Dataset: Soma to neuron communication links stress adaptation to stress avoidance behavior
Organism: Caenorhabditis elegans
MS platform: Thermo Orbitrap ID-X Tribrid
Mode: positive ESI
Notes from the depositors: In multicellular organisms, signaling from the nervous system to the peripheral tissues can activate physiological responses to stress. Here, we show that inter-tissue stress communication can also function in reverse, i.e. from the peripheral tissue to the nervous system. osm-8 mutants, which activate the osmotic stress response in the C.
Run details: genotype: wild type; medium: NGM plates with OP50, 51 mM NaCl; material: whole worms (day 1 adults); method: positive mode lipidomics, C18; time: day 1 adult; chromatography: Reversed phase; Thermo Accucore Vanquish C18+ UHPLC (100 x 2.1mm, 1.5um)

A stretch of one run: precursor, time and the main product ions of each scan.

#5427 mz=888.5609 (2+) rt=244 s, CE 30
(184.0732 999)  (185.0765 46)  (888.5670 127)

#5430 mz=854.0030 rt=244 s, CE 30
(124.9993 23)  (184.0732 999)  (185.0766 75)

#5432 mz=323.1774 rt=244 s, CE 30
(52.0018 999)  (110.1162 970)  (120.0161 909)  (164.2070 963)  (286.2209 931)

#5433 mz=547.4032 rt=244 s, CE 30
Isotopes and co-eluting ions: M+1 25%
(58.0185 803)  (104.1063 999)  (277.2972 822)  (325.7477 871)  (348.9594 868)  (451.1936 919)

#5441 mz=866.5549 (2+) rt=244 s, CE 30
(166.1589 159)  (184.0732 718)  (202.1069 226)  (216.1228 529)  (217.1272 67)  (284.1861 94)
(285.1809 148)  (298.2014 151)  (385.2683 133)  (485.2837 90)  (499.3012 108)  (617.9041 88)
(618.4088 64)  (658.9484 100)  (659.4493 73)  (674.9289 69)  (675.4229 72)  (715.9632 65)
(716.4592 78)  (759.4948 136)  (759.9977 119)  (768.4666 65)  (866.5558 999)  (1151.7343 76)
(1434.9138 91)  (1435.9005 92)  (1548.9355 110)  (1549.9357 109)

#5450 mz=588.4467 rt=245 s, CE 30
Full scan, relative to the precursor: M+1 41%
(88.1119 999)  (106.8482 49)  (260.9992 56)  (480.3857 50)

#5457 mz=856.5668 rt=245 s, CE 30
(124.9997 26)  (184.0732 999)  (185.0765 36)

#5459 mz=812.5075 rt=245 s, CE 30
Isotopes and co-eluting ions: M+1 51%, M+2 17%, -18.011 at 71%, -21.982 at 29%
(86.0966 28)  (124.9997 21)  (184.0732 999)  (629.4205 25)  (812.5130 22)

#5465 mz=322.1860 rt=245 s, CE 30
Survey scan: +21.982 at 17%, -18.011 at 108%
(51.3833 915)  (83.2701 918)  (83.3619 999)  (86.4023 874)  (100.4029 927)  (248.1186 978)

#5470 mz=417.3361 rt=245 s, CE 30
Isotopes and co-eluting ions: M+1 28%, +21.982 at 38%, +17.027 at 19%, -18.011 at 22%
(59.0603 999)  (80.1502 565)  (88.1122 664)

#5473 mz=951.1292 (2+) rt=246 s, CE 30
(166.1587 129)  (184.1694 366)  (202.1071 149)  (284.1844 68)  (285.1806 101)  (302.1967 75)
(385.2694 219)  (467.3529 106)  (485.2834 73)  (517.3572 67)  (617.9052 79)  (618.4081 75)
(658.9455 85)  (659.4466 97)  (668.4496 81)  (759.4931 109)  (759.9951 130)  (800.5355 173)
(801.0350 153)  (801.5413 82)  (901.5829 68)  (951.1293 999)  (1151.7299 88)  (1152.7400 71)
(1434.9108 125)  (1435.9115 117)  (1718.1064 111)  (1719.0850 149)

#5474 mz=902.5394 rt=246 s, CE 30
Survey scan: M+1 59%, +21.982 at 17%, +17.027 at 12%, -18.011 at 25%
(166.1591 29)  (184.0732 999)  (185.0766 24)  (216.1227 20)  (864.5519 50)  (866.5618 26)

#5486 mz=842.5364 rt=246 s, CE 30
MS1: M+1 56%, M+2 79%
(124.9996 24)  (184.0732 999)  (185.0766 46)

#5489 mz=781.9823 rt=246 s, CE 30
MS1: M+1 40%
(86.0965 37)  (125.0000 23)  (184.0732 999)  (313.2733 22)

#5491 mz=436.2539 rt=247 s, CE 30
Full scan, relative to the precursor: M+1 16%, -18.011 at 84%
(50.1981 824)  (51.5909 781)  (91.5826 730)  (154.2727 825)  (399.9457 999)

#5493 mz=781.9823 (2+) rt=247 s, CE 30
(166.1591 93)  (184.0731 999)  (202.1075 139)  (216.1227 643)  (217.1258 49)  (284.1853 88)
(284.6837 53)  (285.1811 110)  (298.2017 174)  (325.7233 49)  (391.7458 119)  (392.2461 45)
(426.2727 54)  (485.2844 107)  (499.3010 103)  (533.3314 137)  (533.8381 68)  (574.3736 112)
(574.8700 90)  (581.3810 61)  (674.9222 120)  (675.4214 88)  (699.4072 85)  (768.4619 56)
(781.9824 516)  (982.5878 93)  (1265.7622 142)  (1266.7584 82)

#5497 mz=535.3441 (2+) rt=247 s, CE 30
(120.0573 275)  (121.0613 48)  (123.1169 155)  (127.9794 41)  (166.1591 102)  (184.1696 89)
(202.1079 46)  (285.1822 49)  (325.7238 90)  (334.7292 71)  (335.2300 43)  (366.7619 57)
(367.2615 59)  (375.7706 82)  (385.2698 43)  (467.3131 126)  (485.2907 69)  (517.3558 999)
(517.4459 71)  (517.8580 483)  (535.3436 70)  (567.3696 69)  (585.3685 70)  (651.6249 37)
(740.0762 48)  (868.5541 317)  (869.5597 143)

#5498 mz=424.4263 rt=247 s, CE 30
(72.8980 279)  (84.0806 999)  (133.0857 332)  (259.8435 257)  (424.4274 790)

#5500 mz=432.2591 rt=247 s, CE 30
(56.9824 335)  (59.0605 390)  (88.1122 999)  (97.0649 451)  (99.0436 389)  (102.1278 698)
(119.0856 556)  (206.9272 360)  (255.1847 389)  (317.7558 380)

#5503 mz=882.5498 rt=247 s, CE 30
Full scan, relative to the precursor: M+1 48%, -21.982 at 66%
(184.0733 999)  (185.0767 27)  (699.4627 104)  (823.4503 28)  (882.5581 45)

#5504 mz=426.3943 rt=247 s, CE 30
(88.1122 797)  (99.0589 612)  (109.1015 797)  (120.8942 858)  (123.1160 624)  (184.0734 999)

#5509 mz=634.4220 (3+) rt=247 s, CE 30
(184.0732 999)  (184.1693 99)  (202.1069 103)  (284.1856 80)  (285.1823 48)  (325.7215 57)
(334.7280 107)  (335.2298 45)  (375.7670 120)  (376.2680 42)  (385.2682 45)  (476.3188 206)
(476.8178 101)  (485.2827 67)  (493.3801 56)  (534.0268 83)  (534.3599 59)  (567.3622 48)
(576.3668 55)  (585.3727 61)  (601.0546 50)  (634.4179 682)  (859.5508 103)  (860.0446 88)
(860.5472 49)  (868.5529 113)  (869.5640 61)  (1151.7380 47)

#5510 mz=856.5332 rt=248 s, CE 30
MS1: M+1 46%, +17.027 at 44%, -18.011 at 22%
(124.9995 22)  (184.0731 999)  (185.0763 38)

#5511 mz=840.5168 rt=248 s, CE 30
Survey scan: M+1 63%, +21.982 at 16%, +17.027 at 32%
(124.9995 20)  (184.0732 999)

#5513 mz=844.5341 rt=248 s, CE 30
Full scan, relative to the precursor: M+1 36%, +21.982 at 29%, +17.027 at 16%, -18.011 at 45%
(184.0732 999)  (185.0767 59)

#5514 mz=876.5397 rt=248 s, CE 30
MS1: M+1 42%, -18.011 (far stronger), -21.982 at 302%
(125.0001 22)  (184.0731 999)  (185.0769 39)  (693.4669 103)  (817.4709 39)  (876.5416 25)

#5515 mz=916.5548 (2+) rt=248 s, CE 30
(184.0732 999)  (916.5614 92)

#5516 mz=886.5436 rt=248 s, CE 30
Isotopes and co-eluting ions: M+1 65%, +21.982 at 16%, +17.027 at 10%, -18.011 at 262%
(184.0732 999)  (185.0770 42)

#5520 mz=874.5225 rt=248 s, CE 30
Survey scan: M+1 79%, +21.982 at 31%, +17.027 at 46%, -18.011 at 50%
(184.0732 999)  (185.0765 44)  (691.4547 72)  (815.4478 26)

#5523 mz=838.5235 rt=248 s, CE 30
(124.9998 23)  (184.0732 999)  (185.0760 31)  (838.5198 29)

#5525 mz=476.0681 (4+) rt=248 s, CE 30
(199.7150 265)  (202.1084 538)  (258.5366 214)  (284.6824 376)  (305.7128 209)  (334.7277 360)
(335.2310 306)  (412.2698 497)  (433.2696 373)  (476.0698 999)  (485.2861 241)  (585.3743 374)
(1166.1161 276)  (1186.0558 238)

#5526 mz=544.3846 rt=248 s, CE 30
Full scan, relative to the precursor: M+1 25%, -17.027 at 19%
(88.1121 836)  (246.0624 682)  (485.3001 999)  (527.3060 727)  (533.9116 636)

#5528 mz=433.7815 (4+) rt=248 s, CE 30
(150.5972 379)  (193.1386 448)  (202.1081 999)  (216.1242 558)  (263.3315 410)  (362.6880 366)

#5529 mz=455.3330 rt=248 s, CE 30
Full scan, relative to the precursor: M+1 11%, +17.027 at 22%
(59.0602 999)  (70.0654 862)  (82.9390 649)  (354.3512 759)  (440.4718 750)

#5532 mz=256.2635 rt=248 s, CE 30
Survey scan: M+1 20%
(63.6628 89)  (131.6715 82)  (188.7580 103)  (239.6521 77)  (256.2635 999)

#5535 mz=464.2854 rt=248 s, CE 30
(52.9100 620)  (70.0830 663)  (88.1123 999)  (128.0474 653)  (227.0682 624)  (294.2214 651)
(310.3132 592)

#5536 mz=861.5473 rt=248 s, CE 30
(124.9997 23)  (184.0732 999)  (185.0767 61)  (679.4373 193)  (803.4361 30)

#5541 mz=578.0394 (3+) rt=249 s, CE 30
(184.1705 98)  (202.1071 380)  (216.1228 479)  (284.1871 188)  (284.6833 242)  (285.1826 215)
(298.2006 98)  (325.7223 95)  (334.7271 332)  (335.2275 188)  (375.7659 128)  (391.7433 180)
(426.2729 90)  (439.6348 100)  (476.3188 100)  (485.2865 268)  (506.6660 289)  (506.9997 303)
(507.3356 103)  (567.3643 114)  (578.0408 999)  (585.3754 204)  (699.4052 128)  (717.9587 141)
(718.4604 179)  (774.9750 206)  (868.5515 121)  (982.5934 113)

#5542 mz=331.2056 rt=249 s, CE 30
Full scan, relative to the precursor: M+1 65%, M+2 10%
(81.8775 85)  (119.0857 164)  (121.9879 79)  (130.0074 82)  (159.8699 84)  (197.1293 99)
(298.1718 123)  (313.1946 85)  (331.2055 999)

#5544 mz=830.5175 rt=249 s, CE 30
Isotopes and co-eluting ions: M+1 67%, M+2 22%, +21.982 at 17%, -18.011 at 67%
(124.9997 21)  (184.0731 999)

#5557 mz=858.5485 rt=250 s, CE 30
(124.9996 28)  (184.0733 999)

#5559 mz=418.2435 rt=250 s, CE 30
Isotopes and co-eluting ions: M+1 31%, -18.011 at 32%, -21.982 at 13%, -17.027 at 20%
(59.0606 554)  (82.1595 468)  (83.9234 440)  (88.1121 999)  (148.4619 417)

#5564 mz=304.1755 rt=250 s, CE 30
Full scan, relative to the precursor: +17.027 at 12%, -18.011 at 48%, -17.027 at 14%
(59.5320 999)  (119.5080 660)  (123.6785 678)  (220.8403 691)  (223.8888 717)  (285.8691 828)

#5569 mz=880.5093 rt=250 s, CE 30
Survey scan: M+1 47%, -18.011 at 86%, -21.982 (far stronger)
(146.9814 152)  (184.0731 999)  (185.0769 58)  (429.6664 21)  (611.3680 35)  (651.4016 552)
(652.4095 43)  (679.4277 90)  (697.4442 312)  (775.3965 194)  (776.4106 23)  (821.4581 51)
(834.4698 115)

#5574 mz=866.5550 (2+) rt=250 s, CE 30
(166.1588 134)  (184.0732 653)  (184.1693 289)  (202.1071 149)  (216.1228 415)  (284.1852 69)
(285.1810 131)  (298.2010 111)  (367.2590 58)  (385.2695 90)  (485.2854 77)  (499.3006 82)
(517.3559 60)  (617.9055 88)  (658.9444 86)  (674.9217 63)  (715.9598 95)  (716.4622 67)
(759.4957 102)  (759.9965 82)  (768.4640 61)  (866.5551 999)  (1151.7289 84)  (1265.7607 66)
(1434.9092 100)  (1435.9058 68)  (1548.9354 71)  (1549.9388 55)

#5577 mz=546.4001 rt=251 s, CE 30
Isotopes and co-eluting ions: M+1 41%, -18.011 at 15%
(84.0811 670)  (88.1116 999)  (140.8533 684)  (160.8431 647)  (526.3058 707)

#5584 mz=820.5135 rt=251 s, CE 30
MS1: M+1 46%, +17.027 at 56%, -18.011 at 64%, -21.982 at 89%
(86.0964 39)  (125.0002 24)  (184.0732 999)  (185.0765 53)  (637.4473 52)

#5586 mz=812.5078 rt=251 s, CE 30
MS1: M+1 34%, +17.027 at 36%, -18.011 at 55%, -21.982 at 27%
(86.0963 44)  (184.0732 999)  (185.0765 25)  (629.4194 28)  (812.5156 30)

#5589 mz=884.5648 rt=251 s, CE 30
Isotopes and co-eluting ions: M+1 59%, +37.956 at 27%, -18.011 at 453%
(184.0731 999)  (701.4758 51)  (884.5554 29)

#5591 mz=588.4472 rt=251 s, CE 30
(88.1115 999)  (97.0646 947)  (161.1295 762)  (201.9140 789)  (294.7617 811)

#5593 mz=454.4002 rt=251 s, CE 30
(51.0306 192)  (70.0649 225)  (112.9804 206)  (116.0709 244)  (268.2995 229)  (310.3112 423)
(350.9275 199)  (353.3532 646)  (454.3974 999)
